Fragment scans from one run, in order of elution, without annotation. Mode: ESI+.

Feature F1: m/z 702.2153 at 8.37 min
1. 149.019/8
2. 167.032/7
3. 223.046/41
4. 224.047/9
5. 225.026/16
6. 266.984/10
7. 281.037/16
8. 284.996/29
9. 297.070/11
10. 299.050/44
11. 300.050/12
12. 341.008/16
13. 355.060/100
14. 356.061/36
15. 357.059/19
16. 359.019/41
17. 360.020/13
18. 361.018/7
19. 371.092/24
20. 372.094/9
21. 429.083/23
22. 430.083/9

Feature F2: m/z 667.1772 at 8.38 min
1. 73.011/10
2. 147.040/8
3. 149.019/19
4. 167.032/18
5. 221.066/12
6. 225.025/25
7. 239.078/25
8. 266.984/7
9. 284.996/19
10. 299.050/17
11. 341.008/38
12. 342.008/12
13. 342.999/8
14. 355.060/30
15. 356.061/10
16. 359.019/100
17. 360.019/31
18. 361.017/18
19. 429.082/24
20. 430.083/10
21. 664.330/20
22. 665.332/11

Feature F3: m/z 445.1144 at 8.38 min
1. 73.011/29
2. 91.025/9
3. 147.040/28
4. 149.020/67
5. 150.021/8
6. 167.032/58
7. 168.034/7
8. 207.013/17
9. 223.046/8
10. 225.026/57
11. 226.028/14
12. 284.997/11
13. 299.050/10
14. 324.976/19
15. 341.008/46
16. 342.010/20
17. 342.989/26
18. 343.989/10
19. 355.059/7
20. 359.019/100
21. 360.020/36
22. 361.017/20

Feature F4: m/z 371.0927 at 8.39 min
1. 73.011/31
2. 91.024/7
3. 149.020/16
4. 167.031/9
5. 169.012/7
6. 225.025/24
7. 250.950/7
8. 265.003/8
9. 266.985/55
10. 267.984/13
11. 268.966/27
12. 269.966/8
13. 270.959/6
14. 281.037/17
15. 283.017/16
16. 284.997/100
17. 285.997/24
18. 286.996/14
19. 299.048/45
20. 300.051/9
21. 303.009/9
22. 355.058/7

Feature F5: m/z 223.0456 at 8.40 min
1. 73.010/6
2. 118.968/3
3. 132.986/4
4. 149.018/4
5. 150.998/6
6. 162.947/3
7. 164.964/3
8. 169.013/5
9. 189.002/4
10. 190.980/90
11. 191.979/9
12. 192.979/10
13. 194.977/3
14. 196.957/5
15. 207.013/96
16. 208.014/19
17. 208.993/100
18. 209.992/19
19. 210.990/5

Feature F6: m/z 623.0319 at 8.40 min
1. 289.930/4
2. 329.945/4
3. 331.947/8
4. 333.940/3
5. 351.950/7
6. 355.061/3
7. 393.962/17
8. 413.971/12
9. 415.966/9
10. 455.982/16
11. 457.976/4
12. 475.989/17
13. 477.985/29
14. 540.004/75
15. 541.007/10
16. 558.015/22
17. 623.032/100

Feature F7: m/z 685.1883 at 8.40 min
1. 73.011/9
2. 149.020/13
3. 167.032/15
4. 223.046/50
5. 224.046/10
6. 225.025/22
7. 266.983/12
8. 281.037/9
9. 284.997/40
10. 299.049/34
11. 341.008/29
12. 342.009/11
13. 355.060/100
14. 356.060/37
15. 357.059/18
16. 359.019/75
17. 360.020/28
18. 361.017/15
19. 371.092/25
20. 372.094/9
21. 429.082/32
22. 430.082/16

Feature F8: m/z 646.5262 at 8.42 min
1. 100.007/13
2. 118.021/8
3. 130.023/6
4. 197.169/15
5. 222.204/8
6. 251.185/8
7. 264.218/6
8. 275.186/12
9. 292.215/24
10. 293.199/26
11. 300.277/14
12. 310.226/38
13. 311.210/100
14. 312.214/23
15. 328.238/30
16. 346.250/21
17. 592.490/8
18. 610.505/18
19. 611.508/9
20. 628.514/18
21. 629.519/8
22. 646.523/8

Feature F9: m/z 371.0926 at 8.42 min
1. 73.011/25
2. 91.023/6
3. 149.019/15
4. 167.030/6
5. 169.011/6
6. 207.016/5
7. 223.044/6
8. 225.025/15
9. 265.006/7
10. 266.984/49
11. 267.985/13
12. 268.963/32
13. 269.967/6
14. 281.036/11
15. 283.017/16
16. 284.996/100
17. 285.995/21
18. 286.993/8
19. 299.050/52
20. 300.050/11
21. 303.007/9
22. 355.058/5

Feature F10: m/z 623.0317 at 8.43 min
1. 289.929/5
2. 290.914/4
3. 331.942/8
4. 333.939/4
5. 351.950/7
6. 393.963/18
7. 395.959/4
8. 413.970/9
9. 415.965/11
10. 455.981/12
11. 457.978/4
12. 475.991/17
13. 477.985/31
14. 478.984/4
15. 540.003/81
16. 541.007/10
17. 558.016/26
18. 623.032/100

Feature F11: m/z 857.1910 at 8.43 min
1. 223.046/3
2. 224.046/2
3. 225.043/2
4. 299.050/2
5. 300.052/1
6. 301.053/1
7. 355.060/4
8. 356.059/3
9. 357.061/3
10. 359.020/2
11. 361.017/1
12. 371.090/1
13. 373.089/1
14. 429.082/2
15. 430.085/2
16. 431.079/2
17. 687.534/1
18. 690.491/2
19. 691.494/2
20. 855.181/2
21. 855.620/2
22. 857.190/100

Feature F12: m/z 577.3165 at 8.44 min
1. 435.250/2
2. 447.214/2
3. 507.273/7
4. 508.275/3
5. 534.261/2
6. 535.268/61
7. 536.272/24
8. 537.274/4
9. 549.321/2
10. 577.316/100

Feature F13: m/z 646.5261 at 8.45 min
1. 100.007/10
2. 109.071/8
3. 130.023/9
4. 197.170/14
5. 222.205/10
6. 233.174/10
7. 275.187/11
8. 292.214/29
9. 293.199/23
10. 300.277/12
11. 310.225/42
12. 311.210/100
13. 312.214/25
14. 328.238/35
15. 346.250/23
16. 610.502/23
17. 611.509/11
18. 628.514/17
19. 643.504/8
20. 644.094/8
21. 644.427/12
22. 646.522/12

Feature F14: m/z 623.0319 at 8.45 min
1. 287.933/4
2. 289.932/5
3. 331.944/12
4. 351.951/7
5. 353.944/4
6. 393.963/15
7. 413.970/11
8. 415.966/11
9. 455.982/15
10. 457.981/4
11. 475.991/15
12. 477.985/32
13. 478.982/4
14. 540.004/84
15. 541.007/9
16. 558.015/25
17. 623.032/100

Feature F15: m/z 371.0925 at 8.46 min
1. 73.011/24
2. 149.020/7
3. 167.032/12
4. 225.024/9
5. 265.003/7
6. 266.984/54
7. 267.987/10
8. 268.964/18
9. 269.963/11
10. 281.038/11
11. 282.037/4
12. 283.015/8
13. 284.996/100
14. 285.996/11
15. 286.994/20
16. 299.050/38
17. 300.050/7
18. 301.049/5
19. 303.005/10
20. 304.006/5
21. 355.061/8
22. 356.067/5

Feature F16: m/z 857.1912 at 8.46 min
1. 223.046/3
2. 224.048/1
3. 281.038/1
4. 284.999/1
5. 299.051/2
6. 355.062/4
7. 356.060/3
8. 357.058/4
9. 358.057/1
10. 360.020/1
11. 371.089/1
12. 373.094/1
13. 429.083/2
14. 430.080/2
15. 431.080/2
16. 642.511/1
17. 687.522/1
18. 688.546/1
19. 797.529/1
20. 854.634/2
21. 855.612/1
22. 857.190/100

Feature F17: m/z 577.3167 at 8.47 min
1. 149.019/3
2. 435.247/3
3. 447.212/4
4. 507.272/8
5. 508.274/4
6. 534.261/3
7. 535.268/76
8. 536.272/27
9. 537.275/5
10. 577.316/100

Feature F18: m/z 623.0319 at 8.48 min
1. 289.930/5
2. 291.926/4
3. 329.948/4
4. 331.945/9
5. 333.939/4
6. 351.952/6
7. 355.062/4
8. 373.956/4
9. 393.963/17
10. 413.971/10
11. 415.968/11
12. 455.984/14
13. 457.977/6
14. 475.988/17
15. 477.986/31
16. 540.004/83
17. 541.006/8
18. 558.015/28
19. 623.032/100

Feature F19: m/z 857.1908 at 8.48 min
1. 223.046/3
2. 224.049/1
3. 225.044/1
4. 281.037/1
5. 284.995/1
6. 299.049/3
7. 300.052/1
8. 301.049/1
9. 355.062/6
10. 356.061/4
11. 357.059/4
12. 358.058/1
13. 359.023/1
14. 371.092/1
15. 372.092/1
16. 373.087/1
17. 429.086/1
18. 430.078/1
19. 431.078/1
20. 854.638/1
21. 855.183/1
22. 857.190/100

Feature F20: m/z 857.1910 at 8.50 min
1. 223.046/2
2. 224.044/1
3. 225.026/1
4. 284.995/1
5. 299.049/2
6. 300.048/1
7. 301.047/1
8. 355.059/5
9. 356.059/4
10. 357.059/3
11. 358.056/1
12. 359.020/1
13. 371.089/1
14. 373.086/1
15. 429.085/1
16. 430.083/1
17. 431.081/1
18. 432.083/1
19. 854.635/1
20. 855.176/1
21. 855.639/2
22. 857.190/100

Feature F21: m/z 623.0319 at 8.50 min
1. 289.929/5
2. 331.944/8
3. 351.950/6
4. 355.060/4
5. 393.963/16
6. 413.969/10
7. 415.967/13
8. 455.984/16
9. 457.981/5
10. 475.989/19
11. 477.985/29
12. 540.004/88
13. 541.006/10
14. 558.015/27
15. 559.021/4
16. 623.032/100

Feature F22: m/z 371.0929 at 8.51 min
1. 73.011/30
2. 91.025/10
3. 149.019/14
4. 167.031/13
5. 169.012/6
6. 225.026/12
7. 250.954/6
8. 265.005/6
9. 266.985/56
10. 267.984/9
11. 268.966/30
12. 269.967/10
13. 281.038/18
14. 283.015/9
15. 284.997/100
16. 285.998/21
17. 286.994/10
18. 299.049/42
19. 300.051/15
20. 303.008/13
21. 304.008/5
22. 355.058/13

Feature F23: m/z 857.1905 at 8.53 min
1. 223.045/1
2. 225.022/1
3. 284.997/1
4. 299.051/2
5. 300.049/1
6. 355.061/5
7. 356.063/3
8. 357.060/4
9. 358.057/2
10. 359.017/1
11. 360.018/1
12. 371.090/1
13. 373.088/1
14. 429.084/1
15. 430.078/1
16. 431.084/1
17. 721.183/2
18. 722.192/1
19. 854.635/9
20. 855.218/2
21. 855.639/6
22. 857.191/100

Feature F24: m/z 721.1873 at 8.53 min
1. 223.045/3
2. 225.038/1
3. 237.062/2
4. 284.996/2
5. 299.050/3
6. 300.050/1
7. 301.047/2
8. 313.066/1
9. 355.061/3
10. 356.063/3
11. 357.058/4
12. 358.058/1
13. 359.021/2
14. 360.020/1
15. 361.017/3
16. 369.077/3
17. 370.078/2
18. 371.078/4
19. 372.082/1
20. 373.089/1
21. 719.554/2
22. 721.187/100

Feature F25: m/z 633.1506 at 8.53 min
1. 102.024/5
2. 223.046/6
3. 225.037/4
4. 284.997/5
5. 286.992/4
6. 294.232/11
7. 295.227/3
8. 299.049/6
9. 300.276/5
10. 301.045/4
11. 312.242/9
12. 330.253/5
13. 355.061/6
14. 356.061/7
15. 357.058/14
16. 358.059/5
17. 594.508/4
18. 612.522/4
19. 630.340/5
20. 630.506/4
21. 631.349/4
22. 633.149/100

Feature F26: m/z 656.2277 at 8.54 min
1. 123.087/4
2. 167.031/4
3. 204.159/4
4. 223.044/7
5. 239.077/6
6. 254.234/6
7. 299.049/5
8. 353.280/3
9. 355.058/4
10. 359.019/5
11. 371.087/3
12. 399.240/3
13. 614.443/5
14. 615.456/4
15. 635.511/4
16. 652.516/34
17. 653.427/10
18. 653.516/100
19. 654.519/24

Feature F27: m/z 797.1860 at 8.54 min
1. 73.010/1
2. 223.046/2
3. 237.060/3
4. 239.062/1
5. 299.049/3
6. 300.049/1
7. 301.049/2
8. 355.059/6
9. 356.060/4
10. 357.059/4
11. 358.060/2
12. 359.019/2
13. 360.019/1
14. 373.090/2
15. 431.079/2
16. 636.425/2
17. 793.574/2
18. 794.581/2
19. 795.204/1
20. 795.545/3
21. 795.610/4
22. 797.186/100

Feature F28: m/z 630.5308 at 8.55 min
1. 84.010/31
2. 102.024/51
3. 223.046/55
4. 225.025/26
5. 284.996/42
6. 294.230/86
7. 299.049/44
8. 300.051/17
9. 300.277/62
10. 312.241/100
11. 313.245/28
12. 330.254/51
13. 355.060/88
14. 356.060/35
15. 357.058/23
16. 359.020/26
17. 371.092/20
18. 594.509/42
19. 595.512/19
20. 612.519/50
21. 613.522/17
22. 630.530/21

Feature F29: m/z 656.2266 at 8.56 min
1. 652.513/33
2. 653.517/100
3. 654.517/30

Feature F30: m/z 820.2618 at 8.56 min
1. 237.063/13
2. 238.064/3
3. 355.059/13
4. 356.062/6
5. 371.093/4
6. 652.513/100
7. 653.517/40
8. 654.521/11
9. 816.566/20
10. 817.066/14
11. 817.575/8
12. 818.588/5

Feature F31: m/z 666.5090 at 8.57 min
1. 73.010/3
2. 149.020/4
3. 167.032/5
4. 221.067/4
5. 225.024/7
6. 239.077/7
7. 284.995/4
8. 299.049/5
9. 299.185/3
10. 332.246/29
11. 333.248/6
12. 341.008/8
13. 342.008/3
14. 355.060/10
15. 359.020/21
16. 360.018/7
17. 390.291/30
18. 391.296/8
19. 429.082/7
20. 430.082/3
21. 619.512/4
22. 666.508/100

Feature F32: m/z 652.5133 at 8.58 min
1. 352.236/1
2. 355.060/1
3. 634.501/1
4. 649.165/16
5. 650.165/13
6. 652.513/100

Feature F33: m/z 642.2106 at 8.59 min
1. 223.046/21
2. 225.025/12
3. 237.062/71
4. 238.063/15
5. 239.068/7
6. 266.984/10
7. 281.037/16
8. 284.996/31
9. 285.997/6
10. 297.070/6
11. 299.049/40
12. 300.050/11
13. 301.048/6
14. 341.008/9
15. 355.060/100
16. 356.061/34
17. 357.059/19
18. 359.019/21
19. 360.019/8
20. 371.092/17
21. 372.093/6
22. 429.082/10

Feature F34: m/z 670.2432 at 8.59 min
1. 149.020/33
2. 163.038/18
3. 167.031/33
4. 221.065/20
5. 223.047/18
6. 225.024/38
7. 237.062/33
8. 239.078/32
9. 284.997/41
10. 299.049/48
11. 341.008/30
12. 345.228/28
13. 355.060/87
14. 356.061/35
15. 357.059/24
16. 359.018/100
17. 360.020/39
18. 361.018/30
19. 374.218/18
20. 429.082/18
21. 430.083/19
22. 667.516/21

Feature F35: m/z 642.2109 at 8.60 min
1. 73.010/7
2. 223.046/22
3. 225.026/12
4. 237.063/78
5. 238.064/17
6. 239.065/7
7. 266.985/14
8. 281.037/18
9. 284.996/32
10. 285.997/8
11. 297.070/6
12. 299.049/42
13. 300.050/12
14. 301.047/6
15. 341.008/10
16. 355.060/100
17. 356.061/34
18. 357.059/19
19. 359.019/23
20. 360.020/7
21. 371.092/16
22. 429.083/10

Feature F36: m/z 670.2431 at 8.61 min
1. 149.020/25
2. 163.037/30
3. 167.033/30
4. 181.049/26
5. 221.065/22
6. 225.025/43
7. 237.062/56
8. 238.064/18
9. 239.079/33
10. 281.036/19
11. 284.997/33
12. 299.049/51
13. 300.050/19
14. 311.086/17
15. 341.007/29
16. 355.060/100
17. 356.061/47
18. 357.061/18
19. 359.018/70
20. 360.020/29
21. 361.016/18
22. 429.083/27

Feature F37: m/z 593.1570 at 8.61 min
1. 73.011/14
2. 147.040/8
3. 149.020/19
4. 167.032/15
5. 221.066/21
6. 225.025/9
7. 239.078/37
8. 240.079/8
9. 266.985/29
10. 267.985/7
11. 281.037/21
12. 284.997/66
13. 285.997/16
14. 286.994/9
15. 299.049/48
16. 300.050/12
17. 344.967/8
18. 355.061/100
19. 356.061/33
20. 357.059/19
21. 400.978/12
22. 418.989/14

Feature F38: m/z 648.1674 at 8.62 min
1. 223.046/3
2. 225.041/2
3. 237.063/9
4. 238.064/7
5. 239.061/8
6. 240.062/3
7. 283.036/2
8. 284.997/3
9. 285.998/3
10. 286.994/5
11. 299.051/4
12. 300.051/4
13. 301.048/5
14. 302.049/3
15. 355.060/5
16. 356.062/8
17. 357.059/13
18. 358.059/11
19. 359.056/4
20. 361.018/3
21. 362.018/3
22. 648.168/100

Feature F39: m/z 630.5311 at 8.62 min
1. 102.023/44
2. 223.045/44
3. 225.025/25
4. 284.996/34
5. 294.230/44
6. 299.051/40
7. 300.277/31
8. 312.242/75
9. 330.256/32
10. 355.060/100
11. 356.061/28
12. 357.059/45
13. 514.258/35
14. 515.243/23
15. 519.273/55
16. 520.279/22
17. 571.328/31
18. 594.511/27
19. 598.318/33
20. 612.523/41
21. 627.495/56
22. 628.498/35

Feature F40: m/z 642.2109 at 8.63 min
1. 73.011/9
2. 149.020/6
3. 223.046/24
4. 225.026/14
5. 237.063/84
6. 238.064/18
7. 239.066/8
8. 266.985/16
9. 281.038/20
10. 284.997/36
11. 285.997/8
12. 299.050/46
13. 300.050/12
14. 301.048/6
15. 341.008/11
16. 355.061/100
17. 356.061/36
18. 357.059/19
19. 359.020/23
20. 360.020/8
21. 371.093/16
22. 429.082/9

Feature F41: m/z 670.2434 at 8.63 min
1. 149.019/35
2. 163.038/20
3. 167.033/29
4. 181.050/24
5. 221.066/18
6. 225.024/35
7. 237.062/45
8. 238.064/20
9. 239.078/56
10. 254.233/63
11. 255.235/33
12. 281.038/21
13. 284.996/33
14. 299.049/45
15. 341.008/28
16. 355.060/100
17. 356.061/35
18. 357.058/27
19. 359.020/64
20. 360.020/23
21. 366.292/43
22. 367.296/38

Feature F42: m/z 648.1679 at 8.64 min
1. 223.046/3
2. 225.041/2
3. 237.063/8
4. 238.064/6
5. 239.061/8
6. 240.064/3
7. 283.036/2
8. 284.996/2
9. 285.998/3
10. 286.995/4
11. 299.051/3
12. 300.051/3
13. 301.047/6
14. 302.050/3
15. 355.060/4
16. 356.061/7
17. 357.059/11
18. 358.060/9
19. 359.057/4
20. 361.019/3
21. 362.018/2
22. 648.168/100

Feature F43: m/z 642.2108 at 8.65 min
1. 73.011/9
2. 167.032/7
3. 223.046/22
4. 225.026/14
5. 237.063/83
6. 238.063/20
7. 239.066/8
8. 266.985/14
9. 281.038/16
10. 284.996/36
11. 285.997/9
12. 299.049/49
13. 300.050/13
14. 341.008/10
15. 355.060/100
16. 356.061/34
17. 357.059/21
18. 359.020/24
19. 360.019/7
20. 371.093/16
21. 429.082/10
22. 640.447/12

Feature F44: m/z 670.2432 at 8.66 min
1. 134.069/63
2. 149.020/21
3. 167.032/25
4. 225.025/16
5. 239.078/23
6. 254.232/100
7. 255.236/41
8. 284.995/17
9. 299.051/21
10. 341.006/31
11. 355.060/38
12. 356.060/20
13. 359.020/70
14. 360.020/23
15. 366.292/57
16. 367.295/49
17. 370.305/15
18. 398.298/36
19. 399.301/14
20. 429.087/19
21. 667.511/13
22. 668.508/16

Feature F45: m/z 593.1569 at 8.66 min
1. 73.011/15
2. 147.040/7
3. 149.020/24
4. 167.032/17
5. 221.067/22
6. 225.025/15
7. 239.078/40
8. 240.080/9
9. 266.985/31
10. 267.986/7
11. 281.038/23
12. 284.996/77
13. 285.997/17
14. 286.993/10
15. 299.050/52
16. 300.050/16
17. 344.968/10
18. 355.060/100
19. 356.061/36
20. 357.058/20
21. 400.977/11
22. 418.990/16

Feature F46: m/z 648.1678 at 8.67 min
1. 223.045/4
2. 225.045/2
3. 237.061/7
4. 238.063/6
5. 239.060/8
6. 283.034/2
7. 284.997/4
8. 285.996/3
9. 286.994/3
10. 287.997/2
11. 299.052/3
12. 300.054/3
13. 301.047/5
14. 302.050/2
15. 355.061/4
16. 356.061/9
17. 357.060/13
18. 358.060/11
19. 359.057/4
20. 361.018/4
21. 362.019/3
22. 648.167/100

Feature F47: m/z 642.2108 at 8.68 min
1. 73.010/8
2. 149.020/7
3. 223.046/24
4. 225.026/15
5. 237.062/82
6. 238.063/20
7. 239.070/7
8. 266.984/11
9. 281.038/15
10. 284.996/37
11. 285.997/8
12. 299.049/47
13. 300.050/13
14. 341.008/9
15. 355.060/100
16. 356.062/33
17. 357.059/21
18. 359.019/25
19. 360.020/8
20. 371.091/14
21. 429.082/8
22. 640.445/8

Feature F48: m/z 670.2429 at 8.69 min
1. 149.020/29
2. 167.032/21
3. 221.066/15
4. 225.025/29
5. 239.078/26
6. 254.231/46
7. 255.235/19
8. 284.997/15
9. 299.048/26
10. 341.007/38
11. 350.296/33
12. 355.060/43
13. 356.062/16
14. 359.020/100
15. 360.020/32
16. 361.018/27
17. 366.290/18
18. 367.297/27
19. 368.305/21
20. 429.081/20
21. 667.511/18
22. 668.521/19

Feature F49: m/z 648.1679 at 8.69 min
1. 73.011/3
2. 223.044/3
3. 237.062/11
4. 238.064/7
5. 239.062/9
6. 240.060/4
7. 284.995/3
8. 286.995/4
9. 287.994/2
10. 299.048/4
11. 300.050/4
12. 301.048/6
13. 355.059/6
14. 356.062/9
15. 357.058/11
16. 358.057/10
17. 359.056/6
18. 361.014/2
19. 373.089/3
20. 645.497/3
21. 646.507/3
22. 648.167/100

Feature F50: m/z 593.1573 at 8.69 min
1. 73.011/17
2. 91.026/8
3. 149.019/19
4. 167.032/16
5. 221.066/22
6. 225.025/12
7. 239.079/37
8. 240.081/9
9. 266.986/23
10. 281.038/19
11. 284.996/60
12. 285.996/15
13. 286.996/10
14. 299.051/47
15. 300.050/12
16. 344.965/9
17. 355.060/100
18. 356.061/30
19. 357.060/24
20. 400.978/10
21. 418.989/12
22. 591.460/15

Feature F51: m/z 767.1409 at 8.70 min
1. 194.982/3
2. 299.054/1
3. 300.049/1
4. 322.258/3
5. 355.060/3
6. 356.059/2
7. 357.059/3
8. 359.015/1
9. 418.320/1
10. 431.080/1
11. 480.323/2
12. 707.175/2
13. 708.173/1
14. 709.163/1
15. 720.557/8
16. 721.562/4
17. 722.564/1
18. 763.566/1
19. 764.557/3
20. 765.022/1
21. 765.573/3
22. 767.140/100

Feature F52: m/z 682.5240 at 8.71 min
1. 149.020/1
2. 223.046/3
3. 225.025/1
4. 254.232/1
5. 264.252/1
6. 284.998/3
7. 299.050/2
8. 341.006/1
9. 355.060/7
10. 356.061/2
11. 359.018/5
12. 360.018/1
13. 366.290/1
14. 371.090/2
15. 405.221/1
16. 429.085/1
17. 664.518/2
18. 665.528/1
19. 679.424/1
20. 679.478/1
21. 680.526/2
22. 682.524/100

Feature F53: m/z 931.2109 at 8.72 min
1. 223.047/2
2. 281.037/1
3. 284.995/1
4. 299.051/4
5. 300.049/2
6. 341.008/1
7. 355.060/9
8. 356.062/6
9. 357.058/6
10. 358.060/1
11. 359.020/2
12. 360.020/1
13. 361.015/1
14. 371.092/3
15. 372.093/2
16. 373.091/3
17. 429.084/2
18. 430.083/1
19. 431.087/1
20. 445.113/1
21. 447.114/1
22. 931.211/100

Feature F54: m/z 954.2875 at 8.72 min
1. 223.046/31
2. 224.046/6
3. 281.036/8
4. 284.997/7
5. 297.071/23
6. 299.049/33
7. 300.050/11
8. 341.010/5
9. 355.061/100
10. 356.062/32
11. 357.059/18
12. 358.063/5
13. 359.019/21
14. 371.092/69
15. 372.092/24
16. 373.088/17
17. 429.084/29
18. 430.085/11
19. 431.081/9
20. 445.114/22
21. 446.115/10
22. 565.084/5

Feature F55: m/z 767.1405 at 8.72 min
1. 194.983/5
2. 322.260/21
3. 323.263/3
4. 332.245/4
5. 355.061/3
6. 357.061/3
7. 418.323/12
8. 419.326/3
9. 434.319/4
10. 436.338/4
11. 437.334/2
12. 480.326/17
13. 481.332/6
14. 707.169/3
15. 709.175/2
16. 720.556/63
17. 721.560/31
18. 722.564/9
19. 763.570/3
20. 764.566/51
21. 765.569/30
22. 767.139/100

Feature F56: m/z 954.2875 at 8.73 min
1. 223.046/35
2. 224.047/8
3. 281.037/10
4. 284.998/12
5. 297.070/16
6. 299.049/46
7. 301.045/6
8. 355.061/100
9. 356.061/41
10. 357.061/19
11. 359.018/18
12. 360.019/8
13. 371.092/62
14. 372.092/24
15. 373.088/15
16. 429.083/36
17. 430.081/11
18. 431.080/11
19. 445.113/18
20. 446.114/9
21. 447.117/8
22. 951.197/7

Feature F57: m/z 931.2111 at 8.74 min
1. 223.045/4
2. 224.048/2
3. 284.995/1
4. 297.070/1
5. 299.050/4
6. 300.053/2
7. 301.048/3
8. 355.059/8
9. 356.061/4
10. 357.058/6
11. 358.064/1
12. 359.020/2
13. 361.016/2
14. 371.092/2
15. 372.094/1
16. 373.090/3
17. 429.085/2
18. 430.082/2
19. 720.570/1
20. 764.568/5
21. 765.576/3
22. 931.211/100

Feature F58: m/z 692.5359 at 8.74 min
1. 128.042/62
2. 254.232/93
3. 255.236/15
4. 265.238/21
5. 282.265/55
6. 283.270/19
7. 300.277/28
8. 332.247/33
9. 366.291/100
10. 367.294/25
11. 384.304/18
12. 390.291/34
13. 391.291/11
14. 394.323/68
15. 395.326/20
16. 409.336/32
17. 430.311/14
18. 455.341/30
19. 645.526/37
20. 646.529/11
21. 689.525/12
22. 689.558/12

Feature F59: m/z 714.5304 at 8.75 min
1. 254.234/14
2. 265.240/17
3. 282.266/37
4. 294.227/23
5. 322.261/28
6. 366.291/14
7. 388.275/10
8. 394.323/40
9. 395.326/9
10. 412.332/9
11. 418.323/8
12. 431.320/12
13. 452.292/11
14. 477.323/11
15. 480.326/12
16. 670.540/100
17. 671.543/45
18. 672.542/10
19. 711.169/17
20. 712.159/12
21. 712.474/9
22. 714.537/10

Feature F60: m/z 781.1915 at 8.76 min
1. 223.046/4
2. 225.041/2
3. 281.037/2
4. 284.997/3
5. 286.995/2
6. 299.050/5
7. 300.050/3
8. 301.047/3
9. 355.060/9
10. 356.062/7
11. 357.059/9
12. 358.059/3
13. 359.019/3
14. 360.020/2
15. 361.017/3
16. 371.093/3
17. 372.093/2
18. 373.090/3
19. 429.082/2
20. 430.083/2
21. 431.081/3
22. 781.191/100

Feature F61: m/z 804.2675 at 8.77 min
1. 149.020/13
2. 223.046/13
3. 281.038/13
4. 284.999/13
5. 285.025/18
6. 299.049/36
7. 341.007/13
8. 355.060/67
9. 356.061/26
10. 357.059/13
11. 359.047/56
12. 360.049/12
13. 371.091/27
14. 429.083/21
15. 445.114/12
16. 467.098/77
17. 468.098/30
18. 469.093/18
19. 541.120/100
20. 542.120/45
21. 543.119/36
22. 544.117/12

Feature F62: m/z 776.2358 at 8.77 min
1. 223.046/29
2. 224.046/6
3. 225.026/9
4. 266.985/7
5. 281.038/17
6. 284.996/19
7. 297.070/11
8. 299.050/41
9. 300.050/10
10. 341.008/14
11. 355.060/100
12. 356.061/36
13. 357.058/19
14. 359.019/33
15. 360.020/10
16. 361.018/7
17. 371.092/35
18. 372.093/13
19. 373.086/8
20. 429.083/24
21. 430.083/10
22. 445.115/9

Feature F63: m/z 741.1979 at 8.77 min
1. 147.040/14
2. 149.020/32
3. 167.032/24
4. 221.066/15
5. 225.025/20
6. 239.078/28
7. 262.238/13
8. 281.037/43
9. 282.038/12
10. 284.996/10
11. 299.049/100
12. 300.050/27
13. 301.048/14
14. 341.008/24
15. 344.967/15
16. 355.060/24
17. 359.019/53
18. 360.020/17
19. 361.018/11
20. 415.030/31
21. 416.031/12
22. 429.082/14

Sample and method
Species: Rivulariaceae (cyanobacteria)
Acquired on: maXis
Preparation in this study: Cyanobacteria extracts and SPE fractions; UltiMate 3000 UPLC, Kinetex 1.7 um C18 column (50x2.1 mm), maXis Impact HD Q-TOF, ESI.
Method: C18 reversed phase LC-MS/MS, maXis Q-TOF, ESI
Extract: crude extract
Dataset: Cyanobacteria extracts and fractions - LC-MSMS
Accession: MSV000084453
